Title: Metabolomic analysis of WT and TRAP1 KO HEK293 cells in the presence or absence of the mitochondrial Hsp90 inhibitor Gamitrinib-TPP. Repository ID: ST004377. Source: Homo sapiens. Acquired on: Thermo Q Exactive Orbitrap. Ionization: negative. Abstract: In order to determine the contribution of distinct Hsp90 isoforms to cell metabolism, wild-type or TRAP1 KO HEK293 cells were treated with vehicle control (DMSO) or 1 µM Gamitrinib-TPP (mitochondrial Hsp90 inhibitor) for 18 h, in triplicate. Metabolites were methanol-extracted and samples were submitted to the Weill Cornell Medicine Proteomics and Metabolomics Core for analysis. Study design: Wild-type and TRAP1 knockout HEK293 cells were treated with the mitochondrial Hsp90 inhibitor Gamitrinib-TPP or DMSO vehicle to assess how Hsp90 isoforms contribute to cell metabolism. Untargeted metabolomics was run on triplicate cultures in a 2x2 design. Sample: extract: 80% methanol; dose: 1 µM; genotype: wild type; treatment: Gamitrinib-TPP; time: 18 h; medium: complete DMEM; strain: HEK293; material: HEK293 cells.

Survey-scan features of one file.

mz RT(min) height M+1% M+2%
295.102 10.35 4.9e5 11 -
245.043 10.37 4.5e6 6 2
124.007 10.39 2.3e6 - -
112.999 10.39 1.4e6 - -
292.016 10.41 1.2e6 - -
288.076 10.41 1.2e6 9 5
167.021 10.43 1.5e6 5 -
232.979 10.43 3.9e5 - -
155.002 10.45 5.0e6 3 4
304.071 10.45 7.8e5 10 -
206.010 10.45 4.0e5 - -
97.041 10.49 6.2e5 - -
297.973 10.49 4.9e5 - -
130.957 10.53 2.1e6 - -
405.118 10.53 4.0e5 - -
215.033 10.55 3.3e7 7 33
181.966 10.55 2.6e6 2 35
249.022 10.55 2.5e6 4 2
94.925 10.55 1.4e6 - -
320.092 10.55 7.8e5 11 -
108.013 10.57 3.0e6 3 6
98.967 10.57 1.9e6 - -
286.912 10.57 1.5e6 - -
288.909 10.57 6.6e5 - -
336.899 10.57 6.4e5 - -
130.062 10.57 5.8e5 - -
232.925 10.57 4.5e5 - -
319.006 10.57 4.4e5 17 30
130.889 10.59 1.4e6 12 34
128.892 10.59 1.2e6 14 -
87.009 10.59 1.1e6 - -
125.007 10.59 6.8e5 - -
92.928 10.61 2.4e6 - -
94.925 10.61 1.6e6 - -
332.916 10.61 1.3e6 16 -
140.976 10.61 8.3e5 - -
142.973 10.61 6.5e5 - -
193.979 10.61 6.0e5 - -
276.932 10.61 5.9e5 - -
124.002 10.61 5.6e5 - -
